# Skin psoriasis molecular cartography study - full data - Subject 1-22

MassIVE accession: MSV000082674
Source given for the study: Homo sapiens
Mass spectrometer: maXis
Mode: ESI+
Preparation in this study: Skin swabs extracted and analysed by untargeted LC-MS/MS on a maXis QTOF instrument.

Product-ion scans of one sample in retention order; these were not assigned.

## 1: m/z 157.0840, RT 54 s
{"peaks": [[157.0861,1000],[111.0791,177],[141.0904,166],[110.0741,150],[97.0652,83],[95.0851,81],[129.9769,79],[139.0037,79],[93.0442,74],[139.0771,73],[102.9694,67],[139.0424,57],[121.9519,51],[114.1027,49]]}

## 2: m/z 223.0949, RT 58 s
{"peaks": [[223.0918,1000],[207.0996,81],[201.0844,73],[141.9573,72],[207.1307,69],[193.0897,62],[148.0628,60],[167.0917,53],[85.0966,48],[155.0696,48],[151.0726,47],[133.9773,44],[186.0050,41],[205.0922,37],[205.1227,35],[159.0988,31],[205.0383,19]]}

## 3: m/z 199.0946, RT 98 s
{"peaks": [[199.0923,1000],[183.0990,397],[181.0879,298],[182.0861,208],[140.0440,206],[181.1652,131],[173.0829,130],[153.1314,128],[181.1180,127],[182.9870,127],[97.0603,122],[135.0790,119],[153.1023,118],[107.0888,108],[151.1029,104],[183.1476,101],[181.9909,98],[155.1082,97]]}

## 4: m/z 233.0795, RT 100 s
{"peaks": [[233.0782,1000],[197.1131,128],[190.1365,99],[101.0598,86],[187.0525,84],[170.9947,80],[147.0652,79],[215.1278,76],[215.9714,75],[215.0696,73],[214.9332,69],[173.1158,68],[217.1455,68],[141.0939,65],[217.1040,56],[99.0437,53],[181.0809,46],[186.9951,40]]}

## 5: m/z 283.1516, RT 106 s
{"peaks": [[283.1547,1000],[265.1468,167],[239.1470,156],[161.1036,150],[84.9673,122],[259.1353,109],[131.0739,93],[129.0678,92],[209.1353,91],[225.1539,91],[246.0874,91],[199.1685,89],[101.0597,86],[143.1082,82],[240.1345,79],[109.0627,78],[165.1031,77],[263.2383,77]]}

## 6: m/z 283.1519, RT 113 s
{"peaks": [[283.1505,1000],[265.1029,90],[247.1327,71],[145.0660,70],[156.0947,69],[189.1321,63],[239.1457,59],[229.8757,55],[141.0916,52],[127.0433,52],[191.0690,52],[192.9081,51],[273.0846,51],[200.0855,48],[203.1068,48],[281.1058,48],[157.0844,47],[265.2806,47]]}

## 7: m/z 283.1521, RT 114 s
{"peaks": [[283.1504,1000],[99.0435,82],[221.0288,77],[281.1335,68],[215.0181,53],[223.0934,50],[87.0469,48],[265.1194,46],[175.1102,46],[97.0645,45],[213.1275,44],[183.1192,42],[266.1261,41],[222.0874,39],[182.0619,37],[139.0433,36],[95.0453,35],[184.1461,34]]}

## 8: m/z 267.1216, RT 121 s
{"peaks": [[267.1196,1000],[251.1930,337],[158.0584,165],[261.0677,161],[179.0646,137],[120.0801,129],[165.0459,128],[144.0948,126],[167.0003,111],[209.1102,109],[145.0925,106],[149.0928,106],[153.0518,103],[181.0975,103],[93.0675,102],[135.0766,99],[202.0109,93],[211.0991,89]]}

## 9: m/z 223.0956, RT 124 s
{"peaks": [[223.0963,1000],[207.0990,127],[205.1195,106],[139.0357,89],[105.0882,79],[132.0444,78],[99.0765,70],[111.1018,69],[178.1340,69],[205.0764,68],[157.0957,66],[175.0706,66],[187.1279,65],[204.0742,65],[137.1121,61],[179.1452,61],[206.0787,60],[161.0952,55]]}

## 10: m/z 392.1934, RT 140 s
{"peaks": [[213.1115,1000],[167.0697,438],[195.1013,210],[209.0793,177],[181.0867,145],[163.0716,145],[180.0834,131],[303.0824,119],[177.0542,80],[390.2507,76],[214.1122,64],[193.0486,63],[182.0826,60],[189.1443,60],[196.1059,56],[185.0853,56],[249.0906,56],[373.1163,53]]}

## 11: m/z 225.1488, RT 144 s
{"peaks": [[207.1373,1000],[123.1179,518],[225.1504,512],[85.0279,275],[189.1268,185],[105.0703,142],[209.1506,126],[121.1006,118],[107.0860,114],[149.0957,106],[151.1107,106],[209.0830,105],[127.1128,105],[155.0717,100],[179.1081,90],[109.1017,86],[173.1380,82],[208.1405,76]]}

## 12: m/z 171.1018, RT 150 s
{"peaks": [[153.0946,1000],[171.0991,609],[125.0944,567],[135.0783,372],[93.0725,236],[111.0807,212],[143.0513,199],[107.0981,178],[126.1006,172],[155.0615,166],[151.0805,132],[124.0817,118],[155.1126,100],[111.0407,96],[157.0483,92],[126.8757,88],[97.0600,81],[153.1320,76]]}

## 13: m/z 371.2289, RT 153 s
{"peaks": [[369.1905,1000],[89.0600,655],[369.2265,608],[107.0500,468],[369.1269,460],[177.1080,407],[179.0692,401],[211.1296,387],[207.1382,373],[100.0968,365],[221.1266,365],[225.1086,359],[270.1579,359],[188.1236,351],[187.0168,346],[268.0831,343],[235.0899,337],[103.0744,321]]}

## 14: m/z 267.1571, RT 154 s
{"peaks": [[267.1554,1000],[249.1114,342],[231.1327,92],[249.1484,89],[191.1037,80],[187.0744,77],[250.1175,50],[250.1497,46],[173.0954,39],[209.1175,38],[127.0729,36],[169.0881,35],[251.1227,35],[245.1134,34],[157.0623,33],[189.1313,32],[203.1384,30],[151.1150,30]]}

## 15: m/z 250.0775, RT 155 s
{"peaks": [[250.0789,1000],[193.0621,503],[107.0481,332],[233.1160,315],[95.0515,282],[204.0837,256],[231.0130,252],[201.0034,248],[213.1189,245],[185.0817,223],[195.0575,216],[121.0888,211],[201.1224,211],[154.0451,203],[214.1456,200],[231.1298,197],[149.1003,192],[203.0924,190]]}

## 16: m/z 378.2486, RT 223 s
{"peaks": [[343.2158,1000],[133.0876,335],[376.1788,308],[344.2222,298],[359.1664,289],[359.2204,285],[257.1736,219],[111.0777,214],[343.1800,209],[209.1557,207],[159.1241,196],[99.0441,182],[341.2007,177],[215.1431,172],[101.0586,171],[167.1027,169],[99.0764,168],[107.0875,165]]}

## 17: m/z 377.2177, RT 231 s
{"peaks": [[359.2045,1000],[341.1928,624],[217.1069,594],[375.1799,558],[245.1405,397],[227.1283,363],[231.1239,334],[361.2374,310],[285.1038,285],[235.1163,275],[141.0890,274],[343.2155,265],[341.2516,259],[360.2092,258],[153.0933,243],[375.2153,234],[165.0901,232],[127.1145,227]]}

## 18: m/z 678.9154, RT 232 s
{"peaks": [[133.0859,1000],[177.1125,435],[351.2130,373],[89.0595,258],[335.1809,156],[678.9207,136],[221.1373,134],[181.0490,123],[265.1603,112],[352.2165,110],[283.1744,99],[367.2061,90],[337.1977,82],[349.2051,70],[271.1687,69],[365.1937,59],[349.1656,55],[268.1664,54]]}

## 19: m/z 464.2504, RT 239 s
{"peaks": [[429.2163,1000],[139.0740,739],[227.1270,580],[462.2655,548],[411.2057,546],[133.0841,442],[449.2551,409],[241.1044,401],[427.2596,397],[447.2422,380],[189.1108,332],[430.2180,307],[245.1370,302],[141.0918,283],[125.0935,279],[207.1029,278],[155.1030,246],[193.0841,241]]}

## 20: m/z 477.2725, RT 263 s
{"peaks": [[477.2796,1000],[459.2587,993],[475.2685,902],[245.1370,707],[443.2633,666],[227.1299,562],[457.2435,356],[125.0942,316],[213.1144,307],[253.1433,286],[271.1615,275],[217.1441,245],[441.2560,241],[289.1613,235],[272.1518,201],[443.3152,194],[189.1129,193],[91.0527,193]]}

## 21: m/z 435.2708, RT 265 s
{"peaks": [[435.2697,1000],[433.2570,348],[433.2172,127],[227.1284,98],[377.2361,58],[209.0827,57],[155.0694,53],[202.1071,46],[226.0828,43],[193.1177,42],[167.0693,38],[213.1106,37],[401.2158,35],[417.2540,34],[199.1432,34],[161.0892,33],[335.2140,33],[203.1167,32]]}

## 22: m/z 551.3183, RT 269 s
{"peaks": [[551.3182,1000],[549.3019,458],[184.0742,209],[335.1815,162],[333.1672,81],[548.3287,77],[494.2825,74],[531.2941,67],[548.2888,60],[267.1523,58],[491.2923,53],[365.1972,53],[290.1573,50],[175.0716,49],[351.1743,47],[243.1559,46],[433.2334,45],[435.2249,45]]}

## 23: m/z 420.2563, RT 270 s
{"peaks": [[227.1270,1000],[385.2202,979],[215.1279,861],[245.1383,677],[167.1066,530],[231.1248,290],[125.0931,268],[229.1449,249],[213.1141,219],[383.2432,212],[387.2399,210],[195.1390,201],[386.2193,195],[383.1460,194],[145.0997,188],[235.0978,174],[418.2483,165],[107.0886,157]]}

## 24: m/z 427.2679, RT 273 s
{"peaks": [[425.2131,1000],[393.2646,180],[427.2643,127],[411.2366,119],[409.2544,116],[209.1570,90],[143.1060,86],[393.2202,86],[163.1107,84],[375.2170,83],[109.1002,79],[223.0962,77],[199.0966,77],[410.2549,77],[391.2410,72],[233.1522,72],[395.2797,70],[411.1818,70]]}

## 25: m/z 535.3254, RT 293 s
{"peaks": [[535.3226,1000],[533.3038,517],[184.0732,452],[419.2368,269],[518.3234,250],[477.2808,108],[393.2276,90],[519.3274,90],[227.1267,89],[533.3755,63],[245.1346,62],[279.1564,60],[309.1693,60],[517.3212,58],[433.2657,58],[420.2425,57],[501.3118,54],[251.1198,50]]}

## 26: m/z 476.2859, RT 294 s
{"peaks": [[476.2818,1000],[474.2884,748],[474.2550,607],[441.2445,518],[245.1396,436],[457.2622,434],[207.1360,426],[423.2444,416],[461.3269,416],[473.2645,391],[253.1396,385],[121.0661,378],[99.0442,336],[211.1326,336],[293.2066,327],[456.2677,321],[127.0751,319],[279.1614,309]]}

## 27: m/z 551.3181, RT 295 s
{"peaks": [[551.3219,1000],[549.3782,950],[549.2992,365],[335.1831,275],[548.3594,254],[251.1286,149],[317.1703,113],[517.1904,98],[191.1086,92],[105.0685,87],[535.3524,86],[137.1009,83],[245.1364,79],[549.2126,73],[377.1947,72],[535.3194,71],[548.3031,70],[131.0833,69]]}

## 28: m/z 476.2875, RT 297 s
{"peaks": [[253.1426,1000],[227.1269,884],[441.2540,796],[99.0434,517],[245.1371,381],[439.2628,284],[442.2517,246],[443.2664,239],[247.1380,230],[271.1516,230],[111.0430,228],[459.2736,216],[457.2544,208],[473.2607,204],[135.0847,203],[139.1131,203],[167.1064,200],[229.1524,190]]}

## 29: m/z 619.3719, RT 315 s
{"peaks": [[619.3793,1000],[227.1286,528],[617.3633,449],[245.1368,206],[189.1132,181],[415.2333,178],[581.3352,178],[125.0948,164],[599.3384,163],[117.0910,160],[601.3688,150],[600.4334,145],[369.2270,130],[583.3366,129],[617.4675,124],[167.1043,121],[399.2335,119],[333.2076,117]]}

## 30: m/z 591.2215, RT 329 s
{"peaks": [[227.1279,1000],[247.0611,914],[137.0593,840],[385.2228,573],[555.3204,566],[589.3362,461],[245.1427,456],[415.2292,410],[553.3066,369],[557.3234,365],[397.2257,343],[189.1089,326],[575.3388,311],[369.2259,300],[387.2334,293],[175.0744,277],[327.1550,272],[203.1061,271]]}

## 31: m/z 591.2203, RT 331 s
{"peaks": [[137.0586,1000],[227.1286,997],[247.0604,745],[589.3458,590],[189.0892,574],[555.3157,495],[203.1073,458],[189.1118,395],[415.2344,391],[589.2992,382],[385.2190,348],[553.3015,333],[245.1353,325],[557.3256,316],[228.1296,302],[397.2199,299],[555.3555,297],[387.2348,296]]}

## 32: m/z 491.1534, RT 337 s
{"peaks": [[334.0963,1000],[149.0604,227],[475.1064,123],[335.0998,121],[105.0338,116],[371.0796,94],[476.1083,72],[160.9911,53],[267.0545,52],[389.0939,51],[215.0211,47],[285.0668,33]]}

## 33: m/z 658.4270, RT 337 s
{"peaks": [[227.1277,1000],[344.3166,803],[469.2432,680],[415.2303,506],[308.2933,436],[639.3343,334],[397.2224,299],[621.3270,250],[451.2321,218],[470.2521,205],[171.1021,202],[189.1105,168],[337.1074,167],[398.2281,167],[339.1086,155],[345.3180,141],[640.3411,133],[416.2336,130]]}

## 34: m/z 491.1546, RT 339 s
{"peaks": [[334.0958,1000],[105.0325,157],[149.0600,141],[475.1078,122],[489.2836,113],[335.0976,109],[371.0821,98],[476.1121,59],[150.0658,46],[215.0244,40],[160.9928,39],[197.0120,39],[473.2840,39],[267.0562,33],[285.0615,32]]}

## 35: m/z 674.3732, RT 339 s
{"peaks": [[227.1280,1000],[469.2482,569],[149.0595,484],[639.3372,382],[337.1112,332],[397.2204,330],[674.3813,290],[451.2404,250],[361.2370,237],[359.1799,218],[361.2006,205],[657.3518,205],[189.1122,199],[470.2387,192],[639.4361,178],[93.0685,173],[163.0723,161],[125.0951,151]]}

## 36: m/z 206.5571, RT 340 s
{"peaks": [[105.0325,1000],[197.0098,204],[204.0540,177],[147.0854,145],[95.0837,144],[179.0091,143],[152.0753,119],[189.1320,90],[103.0738,88],[171.1308,85],[195.0445,82],[162.0064,77],[160.9895,72],[205.0365,72],[150.9820,52]]}

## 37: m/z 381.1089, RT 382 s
{"peaks": [[381.1075,1000],[191.1397,174],[363.3150,140],[264.1573,126],[343.2258,118],[191.1136,114],[251.1793,111],[361.2074,103],[363.2640,100],[379.3265,96],[137.0983,94],[221.1198,94],[379.2288,94],[189.1351,92],[214.1454,91],[338.2029,90],[297.1261,88],[305.0871,85]]}

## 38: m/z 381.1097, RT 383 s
{"peaks": [[381.1129,1000],[379.2748,364],[365.1349,245],[199.1127,229],[277.2124,228],[229.0757,201],[116.0596,177],[218.1087,172],[133.0836,171],[173.1326,168],[105.0666,163],[149.0982,163],[333.2349,161],[183.0989,158],[121.1003,155],[87.0437,153],[125.0957,147],[109.1044,146]]}

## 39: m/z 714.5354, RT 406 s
{"peaks": [[714.5331,1000],[619.4394,956],[157.1225,434],[227.1277,193],[712.4512,176],[711.4673,155],[620.4457,150],[415.2344,138],[281.2107,98],[697.5060,96],[401.2163,95],[523.3530,81],[369.2255,80],[175.1315,79],[125.0946,78],[189.1118,72],[397.2150,71],[193.1255,69]]}

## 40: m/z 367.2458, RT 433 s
{"peaks": [[367.2456,1000],[365.1346,119],[117.0913,34],[201.1518,31],[365.1985,21],[237.1827,18],[189.1060,17],[324.7229,17],[189.1590,17],[127.0972,16],[365.2611,16],[107.0873,15],[230.1529,15],[319.2298,14],[237.1565,13],[239.1599,13],[249.1632,13],[299.1577,13]]}

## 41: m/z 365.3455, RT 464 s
{"peaks": [[347.3152,1000],[151.0955,547],[348.3189,152],[133.0828,106],[285.2766,58],[89.0591,53],[107.0706,31]]}

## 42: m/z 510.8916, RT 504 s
{"peaks": [[173.1536,1000],[115.1114,817],[117.0906,653],[175.1320,472],[233.1753,338],[231.1946,233],[509.3822,143],[291.2175,126],[174.1578,94],[289.2369,82],[115.0766,66],[349.2579,62],[81.0311,61],[189.1630,56],[191.1666,56],[371.2402,55],[101.0967,54],[234.1765,52]]}

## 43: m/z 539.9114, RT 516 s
{"peaks": [[173.1531,1000],[115.1114,894],[117.0909,622],[175.1328,473],[233.1754,363],[231.1940,299],[174.1565,106],[214.1532,105],[101.0961,103],[249.2079,93],[291.2183,80],[234.1772,80],[116.1157,74],[81.0300,67],[115.0759,64],[185.1331,63],[307.2471,63],[429.2837,63]]}
